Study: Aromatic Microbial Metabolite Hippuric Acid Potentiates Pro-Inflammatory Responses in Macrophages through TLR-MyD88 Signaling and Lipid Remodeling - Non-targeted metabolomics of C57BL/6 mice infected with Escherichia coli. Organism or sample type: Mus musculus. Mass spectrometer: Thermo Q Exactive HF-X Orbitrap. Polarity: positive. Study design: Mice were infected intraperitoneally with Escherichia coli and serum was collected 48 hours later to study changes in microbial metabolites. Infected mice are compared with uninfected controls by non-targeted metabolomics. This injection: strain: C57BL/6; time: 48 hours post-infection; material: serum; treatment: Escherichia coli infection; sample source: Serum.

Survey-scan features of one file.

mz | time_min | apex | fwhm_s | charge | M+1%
113.0600 | 3.78 | 1.1e6 | 22 | - | -
131.0707 | 3.78 | 9.9e5 | 15 | - | -
377.1461 | 3.78 | 6.2e5 | 20 | - | -
173.0813 | 3.80 | 1.1e6 | 93 | - | -
105.0743 | 3.80 | 8.7e5 | 100 | - | -
174.0766 | 3.80 | 7.1e5 | 19 | - | -
111.0669 | 3.80 | 3.4e5 | 98 | - | -
233.1137 | 3.82 | 7.8e5 | 13 | - | -
382.1800 | 3.82 | 3.6e5 | 24 | - | -
152.0381 | 3.83 | 6.7e5 | 15 | - | -
139.0428 | 3.83 | 6.7e5 | 20 | - | -
245.0960 | 3.83 | 5.3e5 | 13 | - | -
72.0446 | 3.83 | 4.3e5 | 12 | - | -
419.3162 | 3.89 | 1.2e6 | 116 | - | -
256.1661 | 3.89 | 5.2e5 | 108 | - | -
340.1032 | 3.89 | 4.2e5 | 15 | - | -
257.1137 | 3.91 | 1.3e6 | 17 | 1 | 15
166.1078 | 3.91 | 5.2e5 | 19 | - | -
224.1286 | 3.95 | 1.2e6 | 130 | - | -
315.1589 | 3.95 | 3.2e5 | 65 | - | -
240.0983 | 3.95 | 3.1e5 | 18 | - | -
215.1395 | 3.97 | 6.4e5 | 11 | - | -
214.0997 | 3.97 | 4.8e5 | 109 | - | -
212.0908 | 3.98 | 5.3e5 | 22 | - | -
160.1336 | 4.00 | 7.2e5 | 20 | - | -
213.0989 | 4.02 | 4.7e6 | 103 | - | -
268.1045 | 4.02 | 6.3e5 | 17 | - | -
175.1082 | 4.04 | 3.3e6 | 13 | 1 | 7
259.0793 | 4.06 | 1.2e6 | 16 | - | -
135.1019 | 4.08 | 4.9e6 | 45 | - | -
214.0914 | 4.10 | 2.9e6 | 102 | 1 | 7
184.0585 | 4.10 | 2.0e6 | 16 | - | -
53.0231 | 4.10 | 5.8e5 | 104 | - | -
53.0235 | 4.10 | 4.8e5 | 105 | - | -
254.1239 | 4.10 | 4.3e5 | 10 | - | -
114.0635 | 4.10 | 4.3e5 | 6 | - | -
171.1132 | 4.12 | 6.9e6 | 56 | - | -
168.1235 | 4.12 | 5.9e6 | 28 | - | -
141.1138 | 4.12 | 4.8e6 | 9 | - | -
144.0659 | 4.12 | 2.9e6 | 26 | - | -
114.0640 | 4.12 | 1.1e6 | 9 | - | -
541.2652 | 4.12 | 8.2e5 | 24 | - | -
111.1172 | 4.12 | 6.5e5 | 155 | - | -
186.0766 | 4.12 | 5.3e5 | 20 | - | -
210.1341 | 4.13 | 1.5e6 | 25 | 1 | 10
212.1027 | 4.15 | 1.1e6 | 6 | - | -
166.0503 | 4.15 | 7.0e5 | 13 | - | -
288.2537 | 4.15 | 4.0e5 | 20 | - | -
347.2221 | 4.15 | 3.9e5 | 19 | - | -
258.1705 | 4.17 | 1.3e6 | 16 | - | -
231.0980 | 4.17 | 8.3e5 | 16 | - | -
365.2328 | 4.17 | 7.0e5 | 19 | 1 | 27
265.1399 | 4.17 | 4.8e5 | 18 | - | -
161.0965 | 4.17 | 3.5e5 | 98 | - | -
275.1354 | 4.23 | 4.6e5 | 15 | - | -
352.1984 | 4.23 | 4.1e5 | 15 | - | -
153.0663 | 4.26 | 6.4e6 | 17 | - | -
118.0866 | 4.26 | 3.9e6 | 7 | - | -
115.0635 | 4.26 | 3.5e6 | 19 | - | -
227.1256 | 4.28 | 4.3e6 | 12 | 1 | 9
114.0687 | 4.28 | 2.9e6 | 10 | - | -
714.4700 | 4.28 | 2.5e6 | 12 | - | -
325.1545 | 4.28 | 1.4e6 | 16 | 1 | 12
307.1075 | 4.28 | 6.2e5 | 13 | - | -
141.1138 | 4.30 | 4.8e6 | 7 | - | -
142.0696 | 4.30 | 2.1e6 | 16 | 1 | 12
212.1029 | 4.30 | 1.2e6 | 8 | - | -
114.0568 | 4.30 | 7.5e5 | 17 | - | -
345.0875 | 4.30 | 7.5e5 | 28 | - | -
112.0872 | 4.30 | 5.2e5 | 120 | - | -
136.0873 | 4.30 | 4.2e5 | 21 | - | -
136.0485 | 4.30 | 3.3e5 | 19 | - | -
262.1098 | 4.30 | 3.1e5 | 16 | - | -
118.0502 | 4.32 | 6.6e6 | 24 | - | -
95.0607 | 4.32 | 3.3e6 | 20 | 1 | 7
114.0642 | 4.32 | 2.3e6 | 13 | - | -
88.0396 | 4.32 | 7.6e5 | 27 | - | -
241.1075 | 4.32 | 4.8e5 | 22 | - | -
218.1109 | 4.32 | 3.8e5 | 116 | - | -
181.0864 | 4.32 | 3.5e5 | 27 | - | -
101.0600 | 4.34 | 2.0e6 | 6 | - | -
154.1078 | 4.34 | 2.0e6 | 4 | - | -
181.0534 | 4.34 | 1.9e6 | 22 | 1 | 6
114.0578 | 4.34 | 6.6e5 | 11 | - | -
297.1120 | 4.34 | 6.4e5 | 31 | - | -
257.1501 | 4.34 | 3.0e5 | 102 | - | -
146.1179 | 4.36 | 4.8e5 | 31 | - | -
194.0851 | 4.38 | 6.2e6 | 7 | - | -
141.1138 | 4.38 | 4.6e6 | 6 | - | -
209.1185 | 4.38 | 7.8e5 | 16 | - | -
193.0884 | 4.38 | 5.1e5 | 13 | - | -
195.0520 | 4.38 | 4.7e5 | 26 | - | -
354.1743 | 4.38 | 3.8e5 | 12 | - | -
100.0396 | 4.38 | 3.3e5 | 27 | - | -
208.0993 | 4.38 | 3.2e5 | 25 | - | -
210.1149 | 4.40 | 3.3e6 | 13 | 1 | 7
191.0780 | 4.40 | 1.1e6 | 18 | - | -
101.0408 | 4.40 | 7.5e5 | 17 | - | -
127.0564 | 4.41 | 4.0e5 | 20 | - | -
196.0445 | 4.41 | 3.6e5 | 22 | - | -
400.2449 | 4.41 | 3.0e5 | 109 | - | -
76.0395 | 4.43 | 1.5e6 | 29 | - | -
236.1181 | 4.43 | 9.8e5 | 17 | - | -
219.1040 | 4.43 | 6.1e5 | 16 | - | -
212.1032 | 4.43 | 5.7e5 | 15 | - | -
201.0934 | 4.43 | 5.7e5 | 15 | - | -
237.1145 | 4.45 | 4.7e6 | 15 | 1 | 8
115.0869 | 4.45 | 1.2e6 | 25 | - | -
259.0965 | 4.45 | 1.1e6 | 15 | - | -
340.1779 | 4.45 | 6.6e5 | 17 | - | -
216.0306 | 4.45 | 5.3e5 | 33 | - | -
398.2006 | 4.45 | 5.1e5 | 16 | - | -
276.1810 | 4.45 | 5.0e5 | 29 | - | -
258.1002 | 4.45 | 3.2e5 | 17 | - | -
141.1139 | 4.47 | 4.9e6 | 10 | - | -
253.1447 | 4.47 | 1.8e6 | 17 | - | -
394.1999 | 4.47 | 3.8e5 | 12 | - | -
114.0761 | 4.47 | 3.6e5 | 9 | - | -
213.0599 | 4.47 | 3.1e5 | 16 | - | -
526.2938 | 4.49 | 7.7e5 | 20 | 1 | 31
381.1739 | 4.49 | 4.3e5 | 12 | - | -
145.0671 | 4.49 | 3.0e5 | 18 | - | -
118.0866 | 4.51 | 3.5e6 | 12 | - | -
158.1180 | 4.51 | 1.6e6 | 27 | 1 | 11
138.0553 | 4.51 | 6.9e5 | 27 | - | -
186.0938 | 4.51 | 4.8e5 | 18 | - | -
502.2936 | 4.51 | 4.6e5 | 16 | 1 | 34
191.0819 | 4.51 | 3.6e5 | 13 | - | -
112.0761 | 4.51 | 3.4e5 | 18 | - | -
231.1040 | 4.51 | 3.2e5 | 19 | - | -
166.0728 | 4.53 | 5.7e6 | 7 | - | -
61.0400 | 4.53 | 3.2e6 | 88 | - | -
83.0494 | 4.55 | 5.0e6 | 16 | 1 | 5
383.2079 | 4.55 | 4.4e5 | 17 | - | -
142.1172 | 4.55 | 3.5e5 | 119 | - | -
137.0843 | 4.55 | 3.5e5 | 13 | - | -
212.0909 | 4.55 | 3.2e5 | 18 | - | -
298.1673 | 4.56 | 4.0e6 | 12 | 1 | 10
280.1444 | 4.56 | 2.5e6 | 15 | 1 | 10
71.0494 | 4.56 | 2.2e6 | 16 | - | -
303.1227 | 4.56 | 2.1e6 | 15 | 1 | 11
384.2042 | 4.56 | 1.8e6 | 16 | 1 | 17
258.0816 | 4.56 | 1.3e6 | 19 | - | -
160.0973 | 4.56 | 1.1e6 | 16 | - | -
425.2002 | 4.56 | 8.2e5 | 15 | - | -
173.0813 | 4.56 | 8.2e5 | 22 | - | -
252.1255 | 4.56 | 6.9e5 | 20 | - | -
161.0925 | 4.56 | 5.9e5 | 18 | - | -
302.1264 | 4.56 | 4.5e5 | 16 | - | -
245.1196 | 4.56 | 3.9e5 | 17 | - | -
478.2937 | 4.56 | 3.8e5 | 16 | - | -
402.1412 | 4.56 | 3.7e5 | 18 | - | -
262.1337 | 4.56 | 3.5e5 | 13 | - | -
342.2029 | 4.56 | 3.4e5 | 75 | - | -
271.0929 | 4.56 | 3.0e5 | 16 | - | -
135.1019 | 4.58 | 4.9e6 | 33 | - | -
239.1065 | 4.58 | 2.3e6 | 27 | 1 | 9
263.1302 | 4.58 | 1.3e6 | 13 | 1 | 11
159.0633 | 4.58 | 1.0e6 | 16 | - | -
297.1709 | 4.58 | 9.1e5 | 13 | - | -
545.3444 | 4.58 | 6.1e5 | 13 | - | -
424.2040 | 4.58 | 3.7e5 | 11 | - | -
426.3583 | 4.58 | 3.2e5 | 17 | - | -
330.1705 | 4.58 | 3.2e5 | 112 | - | -
447.1823 | 4.58 | 2.9e5 | 15 | - | -
130.0867 | 4.60 | 7.9e5 | 11 | - | -
266.1240 | 4.60 | 4.7e5 | 9 | - | -
111.0556 | 4.60 | 4.1e5 | 116 | - | -
400.3429 | 4.60 | 3.7e5 | 16 | - | -
141.1138 | 4.62 | 4.9e6 | 15 | - | -
114.0555 | 4.62 | 2.3e6 | 16 | 1 | 8
266.1410 | 4.62 | 5.6e5 | 18 | - | -
242.1140 | 4.62 | 2.9e5 | 11 | - | -
229.1552 | 4.64 | 7.0e6 | 12 | - | -
173.0674 | 4.64 | 2.4e6 | 18 | - | -
197.1137 | 4.64 | 2.2e6 | 6 | - | -
518.3232 | 4.64 | 5.0e5 | 18 | 1 | 34
55.1479 | 4.64 | 4.3e5 | 16 | - | -
272.0704 | 4.64 | 3.3e5 | 18 | - | -
55.1484 | 4.64 | 3.0e5 | 16 | - | -
84.0447 | 4.66 | 8.5e5 | 15 | - | -
88.0760 | 4.68 | 3.6e6 | 68 | - | -
312.1829 | 4.68 | 4.8e5 | 25 | - | -
232.1296 | 4.68 | 3.6e5 | 34 | - | -
190.0827 | 4.70 | 1.8e6 | 45 | - | -
62.0369 | 4.75 | 2.5e6 | 7 | - | -
62.0432 | 4.77 | 3.9e6 | 4 | - | -
218.1392 | 4.79 | 3.5e6 | 29 | 1 | 11
62.0433 | 4.81 | 5.2e6 | 6 | - | -
114.0916 | 4.83 | 4.4e6 | 15 | - | -
76.0758 | 4.83 | 5.9e5 | 6 | - | -
130.0502 | 4.85 | 4.3e6 | 22 | - | -
121.0687 | 4.92 | 9.2e5 | 11 | - | -
121.0619 | 4.92 | 7.6e5 | 16 | - | -
248.0646 | 4.92 | 3.1e5 | 19 | - | -
121.0651 | 4.94 | 3.9e5 | 22 | - | -
122.0693 | 4.96 | 3.6e6 | 26 | - | -
78.0664 | 4.96 | 9.9e5 | 24 | - | -
451.1578 | 4.96 | 5.2e5 | 18 | - | -
261.1313 | 4.96 | 4.3e5 | 13 | - | -
